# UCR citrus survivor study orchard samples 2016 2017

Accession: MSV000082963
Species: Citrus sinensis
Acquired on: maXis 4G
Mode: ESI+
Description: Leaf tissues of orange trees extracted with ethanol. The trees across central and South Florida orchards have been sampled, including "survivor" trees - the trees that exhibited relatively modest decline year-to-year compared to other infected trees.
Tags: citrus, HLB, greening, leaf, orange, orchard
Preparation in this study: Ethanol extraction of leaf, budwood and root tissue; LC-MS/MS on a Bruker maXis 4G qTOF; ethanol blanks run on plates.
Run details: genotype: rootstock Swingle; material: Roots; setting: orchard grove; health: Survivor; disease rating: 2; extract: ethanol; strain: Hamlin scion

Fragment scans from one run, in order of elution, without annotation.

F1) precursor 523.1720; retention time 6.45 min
#m/z, Height
281.078, 100
299.088, 31
265.082, 24
283.090, 19
282.080, 14
392.127, 13
523.175, 10
289.091, 7
280.125, 6
266.085, 6
272.069, 6
504.675, 5
203.039, 5
504.159, 4

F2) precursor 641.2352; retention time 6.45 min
#m/z, Height
399.140, 100
297.072, 38
315.082, 33
233.081, 24
400.140, 19
351.118, 8
275.090, 7
316.090, 7
397.158, 6
298.078, 4
205.050, 4
338.098, 3
243.102, 2
451.134, 2

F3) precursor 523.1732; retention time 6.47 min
#m/z, Height
281.080, 100
265.084, 40
299.092, 31
282.082, 15
283.095, 12
523.178, 12
259.098, 6
520.206, 5
287.094, 5
408.127, 5
243.096, 4
322.099, 4
254.114, 4
266.091, 4

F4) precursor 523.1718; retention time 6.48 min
#m/z, Height
281.079, 100
299.090, 49
265.086, 22
282.084, 21
395.117, 15
121.103, 13
520.205, 13
300.095, 12
507.506, 12
505.170, 10
260.062, 10
519.011, 10
441.038, 10
283.092, 10

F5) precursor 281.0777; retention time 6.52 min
#m/z, Height
281.076, 100
279.140, 21
249.961, 20
214.986, 14
172.027, 13
221.136, 12
235.015, 12
259.097, 12
230.919, 10
255.103, 10
256.266, 10
279.084, 10
144.990, 9
252.927, 9

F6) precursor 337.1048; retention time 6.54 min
#m/z, Height
337.106, 100
251.091, 13
305.082, 10
260.918, 8
335.123, 7
167.069, 7
307.065, 7
290.074, 6
122.028, 6
224.943, 6
292.043, 6
316.883, 6
258.925, 6
264.049, 6

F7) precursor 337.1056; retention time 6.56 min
#m/z, Height
337.104, 100
331.914, 10
104.059, 10
259.094, 10
335.028, 9
272.095, 9
307.090, 8
304.940, 8
236.037, 7
252.094, 7
221.069, 7
274.052, 7
294.917, 7
243.098, 6

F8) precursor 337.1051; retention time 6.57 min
#m/z, Height
337.109, 100
229.088, 12
294.918, 11
316.079, 10
276.909, 10
259.057, 9
312.926, 9
313.068, 8
319.044, 8
233.062, 8
307.093, 8
305.904, 7
290.861, 7
312.085, 7

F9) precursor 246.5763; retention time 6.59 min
#m/z, Height
189.055, 100
131.049, 27
235.065, 25
229.085, 24
175.033, 23
133.065, 21
132.053, 19
201.043, 19
188.076, 14
203.073, 13
226.034, 12
233.073, 11
178.021, 11
190.056, 11

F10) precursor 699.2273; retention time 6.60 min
#m/z, Height
376.115, 100
346.103, 58
324.122, 24
377.118, 24
354.134, 23
347.111, 14
355.137, 9
325.130, 7
685.179, 5
446.110, 4
339.116, 4
417.140, 3
324.084, 3
671.149, 3

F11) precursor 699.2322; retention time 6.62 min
#m/z, Height
376.115, 100
346.103, 60
324.123, 42
377.119, 16
354.130, 14
347.112, 12
375.252, 9
325.134, 9
294.073, 8
361.230, 6
346.048, 5
394.129, 5
672.170, 5
365.139, 4

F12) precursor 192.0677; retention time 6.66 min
#m/z, Height
178.057, 100
187.063, 35
190.065, 15
169.053, 14
181.059, 13
159.040, 9
152.030, 7
141.054, 6
161.035, 6
183.790, 6
189.055, 6
181.094, 5
187.095, 5
179.054, 5

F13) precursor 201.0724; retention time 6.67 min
#m/z, Height
178.057, 100
187.063, 29
201.073, 15
176.975, 12
131.049, 11
194.992, 9
189.070, 7
158.971, 7
150.022, 7
107.081, 7
147.817, 7
119.056, 6
178.117, 6
159.039, 6

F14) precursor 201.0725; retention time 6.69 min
#m/z, Height
178.059, 100
201.072, 73
187.061, 37
176.974, 34
149.045, 24
87.876, 20
178.223, 20
171.044, 17
169.049, 17
184.968, 14
95.086, 13
189.052, 13
169.065, 12
177.018, 12

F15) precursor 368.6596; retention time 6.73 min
#m/z, Height
357.158, 100
349.239, 82
357.659, 66
155.083, 46
366.145, 44
216.036, 42
191.149, 41
339.058, 39
366.676, 36
308.100, 35
349.188, 35
366.901, 35
189.223, 34
322.062, 34

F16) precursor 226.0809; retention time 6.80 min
#m/z, Height
212.072, 100
175.039, 63
203.064, 59
184.958, 47
215.078, 44
224.078, 41
213.053, 28
185.058, 24
117.057, 23
194.066, 23
186.083, 23
211.080, 20
194.035, 18
200.089, 17

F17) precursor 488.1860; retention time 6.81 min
#m/z, Height
488.186, 100
341.124, 44
350.129, 35
332.121, 17
313.141, 10
342.128, 6
259.098, 6
387.119, 5
326.101, 5
351.133, 5
405.122, 5
359.127, 4
464.873, 3
271.096, 3

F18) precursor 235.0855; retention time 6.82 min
#m/z, Height
212.070, 100
203.064, 67
226.082, 38
215.074, 22
196.082, 17
165.079, 16
166.031, 14
182.043, 13
233.087, 13
176.048, 11
214.770, 11
85.027, 10
184.035, 10
203.145, 10

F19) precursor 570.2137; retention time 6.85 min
#m/z, Height
570.211, 100
338.104, 18
310.105, 16
324.122, 12
313.152, 8
522.154, 7
552.200, 6
339.115, 5
251.070, 5
553.204, 5
184.110, 5
267.155, 5
325.089, 5
337.087, 4

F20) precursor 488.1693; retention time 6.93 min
#m/z, Height
272.054, 100
488.167, 85
244.060, 58
273.059, 25
272.025, 9
446.870, 9
245.059, 9
259.099, 7
229.087, 7
227.067, 7
467.271, 6
470.159, 6
471.154, 6
415.128, 6

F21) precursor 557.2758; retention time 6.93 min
#m/z, Height
161.058, 100
395.183, 88
456.216, 72
455.207, 60
353.175, 56
411.214, 49
333.147, 46
335.166, 40
393.204, 40
171.081, 32
437.199, 32
361.145, 30
335.135, 29
394.199, 27

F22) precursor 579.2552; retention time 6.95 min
#m/z, Height
579.254, 100
321.153, 19
349.145, 11
229.069, 9
576.719, 5
282.155, 5
332.103, 5
524.499, 5
392.833, 5
255.102, 5
576.314, 5
389.713, 4
463.175, 4
472.489, 4

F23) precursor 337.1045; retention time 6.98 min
#m/z, Height
337.104, 100
335.126, 26
195.099, 8
315.096, 8
279.178, 7
287.102, 7
314.089, 7
242.068, 7
306.091, 6
288.980, 6
133.066, 6
163.010, 6
251.088, 6
276.151, 6

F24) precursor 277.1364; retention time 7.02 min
#m/z, Height
277.138, 100
275.080, 29
93.071, 11
258.866, 10
229.999, 9
234.954, 9
252.957, 9
264.068, 8
264.104, 8
273.082, 8
177.012, 7
124.988, 7
231.003, 7
110.011, 7

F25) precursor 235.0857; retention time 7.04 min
#m/z, Height
184.039, 100
175.034, 96
203.063, 56
194.060, 34
226.089, 22
185.059, 21
230.000, 19
176.846, 15
134.025, 12
215.005, 12
176.044, 12
170.032, 11
193.948, 11
196.052, 11

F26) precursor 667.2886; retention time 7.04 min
#m/z, Height
355.151, 100
313.143, 26
356.155, 20
257.077, 12
253.084, 7
644.251, 6
644.745, 6
357.159, 5
285.060, 4
358.199, 4
258.085, 3
314.138, 3
313.074, 2
315.858, 2

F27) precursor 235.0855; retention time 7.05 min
#m/z, Height
175.032, 100
235.085, 42
203.065, 31
184.038, 15
212.072, 15
207.052, 15
161.029, 8
226.082, 7
226.251, 7
221.069, 7
205.757, 7
224.079, 6
204.064, 5
155.045, 5

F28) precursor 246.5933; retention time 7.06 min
#m/z, Height
175.036, 100
234.061, 80
245.077, 69
189.054, 66
187.037, 57
235.089, 52
166.178, 40
241.048, 39
190.059, 38
186.030, 37
236.076, 34
237.087, 34
242.053, 34
152.060, 33

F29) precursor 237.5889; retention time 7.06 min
#m/z, Height
184.038, 100
175.033, 72
203.063, 70
212.071, 30
235.084, 23
194.058, 19
166.028, 15
226.076, 15
161.037, 14
193.042, 14
224.082, 11
211.073, 9
204.073, 9
221.077, 8

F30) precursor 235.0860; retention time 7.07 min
#m/z, Height
175.034, 100
184.039, 75
203.066, 74
235.087, 64
193.044, 47
194.062, 35
212.070, 26
204.064, 19
157.022, 17
215.073, 15
155.083, 15
138.032, 14
214.747, 12
217.077, 12

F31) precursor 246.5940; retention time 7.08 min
#m/z, Height
189.054, 100
241.048, 55
245.087, 54
169.004, 35
184.037, 34
224.074, 34
175.033, 30
207.140, 30
205.102, 28
239.938, 24
190.055, 23
183.023, 23
185.024, 23
218.067, 23

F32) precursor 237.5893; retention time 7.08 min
#m/z, Height
175.032, 100
184.038, 56
203.067, 41
235.083, 31
212.072, 18
224.079, 17
215.076, 14
194.058, 14
193.038, 12
211.074, 11
226.077, 10
205.790, 9
157.022, 7
185.048, 7

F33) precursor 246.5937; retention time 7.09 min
#m/z, Height
189.053, 100
235.080, 22
244.092, 22
184.041, 19
186.026, 16
243.928, 16
157.063, 15
230.895, 15
193.944, 14
213.109, 14
158.075, 14
180.950, 14
216.954, 14
221.077, 14

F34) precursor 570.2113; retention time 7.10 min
#m/z, Height
570.216, 100
338.102, 47
310.105, 28
288.088, 26
324.124, 20
329.137, 19
529.041, 18
551.220, 16
314.141, 15
280.058, 15
311.114, 14
266.149, 13
256.062, 12
357.152, 12

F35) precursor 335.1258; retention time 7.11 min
#m/z, Height
213.051, 100
315.123, 88
178.043, 70
318.196, 65
280.983, 63
90.977, 49
294.039, 49
333.199, 49
140.005, 47
215.061, 47
212.107, 46
296.914, 46
214.057, 44
141.023, 42

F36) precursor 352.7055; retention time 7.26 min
#m/z, Height
332.187, 100
323.170, 98
321.875, 90
324.081, 82
196.111, 78
339.112, 67
305.882, 65
171.113, 59
187.037, 59
293.090, 57
321.040, 57
341.124, 57
299.079, 55
300.126, 55

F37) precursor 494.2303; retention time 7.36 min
#m/z, Height
494.233, 100
213.054, 49
476.223, 40
208.113, 24
266.146, 16
436.189, 14
460.191, 14
422.178, 13
224.143, 10
238.156, 9
182.100, 9
354.116, 9
181.086, 9
214.055, 9

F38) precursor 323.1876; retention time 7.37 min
#m/z, Height
281.079, 100
294.075, 32
314.185, 27
323.189, 23
121.102, 20
299.086, 19
282.080, 19
281.152, 18
266.189, 18
147.118, 17
321.247, 17
213.885, 16
311.110, 15
155.077, 14

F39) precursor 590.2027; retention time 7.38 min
#m/z, Height
590.201, 100
324.126, 43
294.072, 14
338.104, 11
167.071, 10
280.057, 8
193.051, 8
310.101, 8
381.278, 7
215.182, 7
324.088, 7
233.076, 7
325.121, 7
245.074, 7

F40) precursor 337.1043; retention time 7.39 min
#m/z, Height
337.106, 100
314.683, 36
323.690, 29
314.176, 28
147.115, 28
159.032, 26
195.051, 23
286.055, 16
224.105, 14
334.129, 13
81.069, 13
177.042, 13
234.082, 13
219.056, 11

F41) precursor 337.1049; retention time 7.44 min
#m/z, Height
337.105, 100
335.255, 36
305.091, 13
98.974, 10
119.086, 8
314.185, 8
95.083, 8
240.078, 8
195.026, 7
313.022, 7
314.682, 7
125.095, 7
233.021, 7
195.055, 7

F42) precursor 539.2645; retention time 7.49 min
#m/z, Height
539.264, 100
437.194, 41
498.491, 24
171.076, 23
255.101, 22
95.048, 20
272.056, 20
209.099, 19
537.339, 18
244.059, 18
377.137, 18
253.085, 17
211.111, 16
359.134, 16

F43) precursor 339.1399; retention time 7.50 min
#m/z, Height
337.104, 100
195.056, 25
218.071, 25
315.103, 21
336.995, 12
213.170, 11
217.039, 11
227.178, 11
80.950, 10
250.167, 10
287.060, 10
337.177, 10
167.086, 10
173.006, 10

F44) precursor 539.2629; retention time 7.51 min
#m/z, Height
539.259, 100
272.059, 44
244.063, 35
437.190, 32
537.327, 25
359.127, 24
313.146, 23
95.048, 22
171.076, 21
181.099, 21
377.130, 21
281.075, 19
395.148, 19
401.175, 19

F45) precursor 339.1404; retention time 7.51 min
#m/z, Height
337.103, 100
218.074, 21
257.138, 13
315.093, 12
225.115, 12
327.142, 12
175.037, 10
291.172, 10
197.073, 9
95.050, 9
216.036, 9
244.125, 9
83.050, 8
171.114, 8

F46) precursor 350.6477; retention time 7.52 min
#m/z, Height
218.066, 100
195.058, 62
177.042, 49
159.032, 34
241.091, 25
308.908, 24
195.116, 23
200.064, 22
237.125, 22
331.065, 20
193.101, 19
298.117, 18
307.163, 18
208.042, 17

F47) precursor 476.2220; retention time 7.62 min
#m/z, Height
476.219, 100
175.041, 19
394.137, 18
446.167, 16
342.114, 15
377.076, 13
406.147, 12
434.177, 12
378.107, 11
327.083, 11
394.107, 10
392.165, 10
271.077, 9
293.114, 9

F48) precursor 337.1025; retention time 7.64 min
#m/z, Height
337.102, 100
315.183, 18
295.890, 15
247.097, 14
136.935, 13
229.092, 13
308.940, 13
316.191, 13
133.014, 12
204.968, 12
134.050, 12
177.047, 11
235.154, 11
282.169, 11

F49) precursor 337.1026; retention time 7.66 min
#m/z, Height
337.104, 100
170.106, 15
273.126, 14
153.078, 13
335.122, 13
295.922, 12
281.893, 12
304.093, 12
312.155, 12
240.902, 11
271.849, 11
181.086, 11
327.060, 11
263.172, 10

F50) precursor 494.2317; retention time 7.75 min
#m/z, Height
252.136, 100
476.225, 82
406.144, 50
494.229, 49
412.153, 47
420.163, 45
477.222, 44
350.860, 43
253.140, 41
352.095, 41
394.146, 35
446.180, 35
377.114, 34
368.120, 32

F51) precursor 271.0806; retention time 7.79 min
#m/z, Height
271.080, 100
262.080, 83
171.223, 10
256.992, 10
264.067, 10
264.824, 10
260.034, 9
221.148, 9
167.086, 8
168.042, 8
203.070, 8
213.055, 8
234.103, 8
250.933, 7

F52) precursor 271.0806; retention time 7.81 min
#m/z, Height
271.081, 100
262.071, 38
257.066, 14
262.311, 11
170.043, 11
246.095, 11
186.052, 10
202.085, 10
133.025, 10
247.077, 10
243.100, 9
228.044, 9
210.066, 9
220.221, 9

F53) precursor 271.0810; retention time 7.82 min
#m/z, Height
189.049, 100
210.064, 77
177.046, 64
246.070, 60
159.042, 58
226.102, 58
268.076, 55
198.102, 53
256.911, 53
168.037, 51
224.110, 51
213.056, 49
262.040, 49
264.077, 49

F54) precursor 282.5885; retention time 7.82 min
#m/z, Height
271.081, 100
262.076, 33
280.086, 25
281.083, 6
165.071, 6
168.047, 5
177.050, 5
252.056, 5
272.077, 5
274.072, 5
271.237, 4
166.170, 4
263.231, 4
262.755, 4

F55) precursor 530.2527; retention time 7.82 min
#m/z, Height
485.195, 100
189.055, 50
486.200, 38
203.070, 26
283.132, 25
131.049, 19
255.101, 15
245.080, 11
487.206, 10
190.058, 10
284.136, 8
363.082, 7
187.041, 7
530.254, 7

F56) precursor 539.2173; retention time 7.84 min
#m/z, Height
272.056, 100
244.062, 59
539.216, 42
273.061, 24
521.205, 16
522.212, 14
234.126, 11
274.065, 11
250.157, 10
481.179, 7
201.041, 7
245.062, 6
249.150, 5
235.138, 4

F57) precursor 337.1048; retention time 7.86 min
#m/z, Height
337.102, 100
335.122, 33
319.138, 11
159.121, 10
311.689, 10
315.188, 10
283.141, 9
269.919, 9
169.084, 9
220.090, 8
253.176, 8
278.082, 8
312.039, 8
273.159, 7

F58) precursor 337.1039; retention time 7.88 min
#m/z, Height
337.102, 100
335.246, 17
306.197, 15
335.125, 15
233.131, 14
253.175, 14
315.704, 13
169.125, 12
267.073, 11
296.091, 11
305.157, 11
315.193, 10
330.914, 10
98.984, 10

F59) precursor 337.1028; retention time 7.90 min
#m/z, Height
337.103, 100
304.674, 13
290.883, 12
233.141, 11
215.029, 11
273.171, 9
147.083, 8
277.074, 8
315.195, 8
170.126, 8
300.908, 8
328.816, 8
98.984, 7
184.095, 7

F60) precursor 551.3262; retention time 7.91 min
#m/z, Height
268.170, 100
212.105, 27
533.310, 25
198.127, 23
250.157, 22
269.172, 19
551.325, 19
182.097, 17
200.105, 15
194.093, 11
142.065, 11
167.075, 9
184.115, 9
445.282, 7

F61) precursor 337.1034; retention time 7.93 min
#m/z, Height
337.103, 100
134.988, 11
257.076, 11
143.069, 10
216.050, 10
304.035, 10
119.053, 9
175.113, 9
222.192, 9
287.071, 9
316.106, 9
314.097, 8
327.886, 8
248.948, 8

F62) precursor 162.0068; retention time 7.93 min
#m/z, Height
107.082, 100
81.068, 37
147.982, 35
135.116, 31
79.053, 25
91.053, 25
101.000, 21
162.004, 13

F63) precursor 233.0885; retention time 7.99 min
#m/z, Height
219.076, 100
210.072, 80
207.116, 46
188.060, 41
219.252, 37
228.080, 37
181.067, 36
212.857, 36
231.235, 35
136.077, 34
182.030, 32
198.057, 32
220.068, 32
221.060, 32

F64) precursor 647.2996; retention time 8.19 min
#m/z, Height
349.140, 100
321.147, 41
322.149, 25
350.150, 16
346.255, 11
644.490, 10
333.070, 9
351.154, 7
324.051, 6
339.153, 6
324.135, 6
461.112, 6
543.243, 6
266.155, 6

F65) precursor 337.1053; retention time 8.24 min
#m/z, Height
337.103, 100
299.900, 15
291.185, 14
324.085, 13
215.053, 13
266.118, 12
295.150, 12
222.071, 12
240.083, 11
102.874, 11
290.899, 10
166.085, 10
135.118, 9
258.901, 9

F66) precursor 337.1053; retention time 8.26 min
#m/z, Height
337.104, 100
234.148, 31
308.092, 19
323.110, 15
315.105, 15
308.909, 13
254.847, 12
278.895, 12
312.155, 12
306.882, 12
316.117, 12
147.118, 11
227.192, 11
257.066, 11

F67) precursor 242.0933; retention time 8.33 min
#m/z, Height
210.075, 100
182.042, 82
189.051, 79
201.064, 59
233.088, 53
177.038, 39
200.204, 37
195.053, 34
222.083, 32
198.108, 32
219.078, 29
200.057, 28
149.126, 25
218.069, 25

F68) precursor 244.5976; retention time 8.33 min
#m/z, Height
210.072, 100
189.053, 77
182.040, 74
191.046, 51
219.081, 47
201.069, 34
213.051, 24
233.087, 24
222.082, 23
195.047, 22
242.077, 17
203.061, 17
173.054, 16
183.043, 14

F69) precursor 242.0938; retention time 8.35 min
#m/z, Height
210.074, 100
182.040, 60
191.049, 48
195.054, 30
201.055, 26
242.092, 26
220.047, 26
200.052, 25
233.093, 23
219.079, 21
189.052, 20
196.054, 20
146.027, 18
200.201, 18

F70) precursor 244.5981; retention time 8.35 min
#m/z, Height
210.073, 100
182.043, 64
219.078, 39
242.093, 29
81.070, 16
230.936, 16
195.056, 15
191.046, 15
201.072, 15
189.055, 14
222.085, 14
121.102, 12
192.768, 10
173.052, 9

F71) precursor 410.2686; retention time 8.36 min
#m/z, Height
410.268, 100
180.064, 82
121.029, 14
164.071, 10
248.125, 5
181.068, 5
370.881, 5
122.033, 4
342.209, 4
107.047, 4
353.870, 3
349.142, 3
398.056, 3
400.123, 3

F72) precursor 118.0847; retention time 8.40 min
#m/z, Height
118.086, 100
106.032, 10
97.007, 6

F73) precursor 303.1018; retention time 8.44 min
#m/z, Height
289.092, 100
280.085, 83
271.080, 46
211.078, 18
183.079, 17
273.079, 14
272.080, 12
301.098, 11
263.062, 11
227.069, 11
225.097, 11
265.062, 10
167.093, 8
247.035, 8

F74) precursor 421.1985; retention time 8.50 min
#m/z, Height
403.189, 100
421.193, 60
404.189, 15
389.658, 9
287.124, 9
181.083, 8
401.036, 8
149.010, 8
266.083, 8
405.857, 7
330.882, 7
399.803, 7
145.105, 7
369.831, 7

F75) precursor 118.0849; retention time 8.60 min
#m/z, Height
118.085, 100
112.981, 9
96.994, 6

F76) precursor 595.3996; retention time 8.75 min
#m/z, Height
595.395, 100
196.111, 83
266.151, 53
284.165, 45
313.149, 35
224.110, 29
181.087, 23
493.325, 22
209.118, 16
591.312, 16
257.079, 14
537.395, 13
195.101, 12
169.088, 12

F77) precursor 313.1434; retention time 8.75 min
#m/z, Height
313.147, 100
257.081, 71
149.057, 30
266.954, 23
84.957, 22
258.083, 21
186.086, 17
271.099, 17
275.093, 15
285.103, 14
149.012, 14
149.092, 14
159.113, 14
222.117, 14

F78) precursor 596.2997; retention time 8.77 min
#m/z, Height
537.395, 100
196.111, 96
596.296, 91
313.142, 65
181.088, 54
493.338, 45
573.301, 42
266.152, 38
119.085, 29
227.149, 28
337.108, 28
284.163, 28
363.266, 26
255.204, 23

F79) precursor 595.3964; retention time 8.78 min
#m/z, Height
595.394, 100
537.394, 21
573.308, 13
493.330, 13
196.114, 13
501.250, 11
181.087, 9
313.144, 9
133.103, 8
538.396, 8
417.319, 8
100.069, 7
141.023, 7
417.826, 7

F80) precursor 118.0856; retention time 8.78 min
#m/z, Height
118.084, 100
76.935, 6

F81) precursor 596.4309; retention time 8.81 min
#m/z, Height
596.426, 100
573.311, 23
537.392, 15
493.323, 11
337.104, 10
501.254, 8
181.096, 7
201.135, 7
538.401, 6
417.337, 6
145.099, 6
544.007, 6
166.092, 6
169.088, 5

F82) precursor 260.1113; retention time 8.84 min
#m/z, Height
229.050, 100
228.089, 62
227.073, 47
249.103, 41
237.096, 39
258.107, 34
199.073, 27
244.074, 27
205.051, 25
248.082, 24
201.054, 23
139.988, 22
189.056, 22
217.046, 19

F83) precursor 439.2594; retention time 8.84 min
#m/z, Height
409.185, 100
409.686, 38
418.194, 25
400.184, 11
410.190, 11
239.151, 9
403.186, 8
420.683, 6
419.190, 6
381.205, 6
418.694, 4
385.169, 4
400.680, 4
396.121, 4

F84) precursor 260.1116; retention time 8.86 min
#m/z, Height
229.051, 100
228.090, 85
227.070, 49
260.109, 39
258.110, 32
237.095, 31
201.054, 30
217.050, 27
219.083, 25
249.109, 20
229.085, 18
230.058, 16
248.080, 15
209.060, 14

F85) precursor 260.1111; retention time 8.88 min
#m/z, Height
229.051, 100
228.093, 87
237.099, 70
249.106, 57
205.050, 43
227.072, 40
244.074, 32
248.086, 32
205.087, 29
258.110, 23
217.051, 21
219.079, 20
189.055, 19
214.093, 18

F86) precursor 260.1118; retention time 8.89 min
#m/z, Height
229.048, 100
228.092, 52
227.068, 42
189.057, 32
201.053, 30
217.054, 28
248.088, 24
244.070, 23
209.068, 20
213.049, 18
237.093, 15
199.067, 13
203.025, 13
216.934, 12

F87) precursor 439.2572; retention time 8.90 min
#m/z, Height
337.207, 100
409.190, 32
239.144, 31
410.696, 31
393.232, 28
355.212, 27
397.231, 21
338.205, 19
410.184, 18
418.192, 18
423.867, 17
326.139, 16
347.175, 16
413.139, 16

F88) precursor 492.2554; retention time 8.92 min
#m/z, Height
250.160, 100
251.163, 24
234.124, 15
235.136, 14
252.174, 13
220.110, 10
197.120, 4
221.112, 3
241.946, 3
298.914, 3
352.231, 3
360.875, 3
368.449, 3
195.108, 3

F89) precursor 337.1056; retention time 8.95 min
#m/z, Height
337.102, 100
328.687, 12
325.080, 11
290.900, 11
329.930, 10
335.263, 10
235.094, 10
104.019, 9
163.141, 8
203.020, 8
324.106, 8
332.064, 8
257.237, 8
294.092, 8

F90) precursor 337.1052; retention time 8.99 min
#m/z, Height
337.106, 100
184.989, 12
215.179, 12
335.185, 11
307.209, 10
188.051, 10
228.083, 9
270.920, 9
279.089, 8
282.114, 8
290.898, 8
157.056, 8
210.125, 8
306.048, 7

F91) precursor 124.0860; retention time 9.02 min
#m/z, Height
124.087, 100
84.957, 18
